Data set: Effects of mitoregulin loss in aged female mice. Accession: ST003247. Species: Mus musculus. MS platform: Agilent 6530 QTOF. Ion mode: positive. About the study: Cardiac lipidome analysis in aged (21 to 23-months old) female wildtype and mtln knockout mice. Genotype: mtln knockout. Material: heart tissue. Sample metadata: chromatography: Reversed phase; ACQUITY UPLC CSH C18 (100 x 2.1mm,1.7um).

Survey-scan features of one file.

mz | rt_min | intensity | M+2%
635.485 | 4.49 | 3.5e3 | -
628.194 | 4.50 | 5.8e3 | 42
783.455 | 4.50 | 2.4e3 | -
239.149 | 4.52 | 1.1e4 | -
690.602 | 4.52 | 3.3e3 | -
356.347 | 4.52 | 2.3e3 | -
458.401 | 4.53 | 3.7e3 | -
480.388 | 4.53 | 2.9e3 | -
796.515 | 4.53 | 2.1e3 | -
795.508 | 4.53 | 2.1e3 | -
381.298 | 4.54 | 2.9e4 | -
140.069 | 4.54 | 3.7e3 | -
747.589 | 4.54 | 3.4e3 | -
882.574 | 4.54 | 2.9e3 | 27
723.634 | 4.54 | 2.3e3 | -
397.278 | 4.54 | 2.3e3 | -
196.127 | 4.54 | 1.9e3 | -
739.606 | 4.55 | 2.9e4 | 14
359.317 | 4.55 | 2.6e4 | -
376.342 | 4.55 | 1.7e4 | -
254.212 | 4.55 | 7.4e3 | -
365.324 | 4.55 | 5.5e3 | -
450.430 | 4.55 | 3.6e3 | -
341.307 | 4.55 | 3.2e3 | -
261.144 | 4.55 | 2.8e3 | -
452.312 | 4.55 | 2.6e3 | -
524.373 | 4.55 | 2.6e3 | -
459.411 | 4.55 | 1.9e3 | -
256.227 | 4.56 | 2.8e4 | -
501.463 | 4.56 | 9.0e3 | -
515.478 | 4.56 | 4.7e3 | -
564.425 | 4.56 | 2.5e3 | -
724.462 | 4.56 | 2.4e3 | -
272.222 | 4.56 | 2.3e3 | -
442.389 | 4.58 | 5.9e3 | -
243.162 | 4.58 | 5.2e3 | -
131.034 | 4.58 | 4.1e3 | -
456.402 | 4.58 | 2.7e3 | -
113.023 | 4.58 | 2.3e3 | -
875.542 | 4.59 | 1.2e4 | -
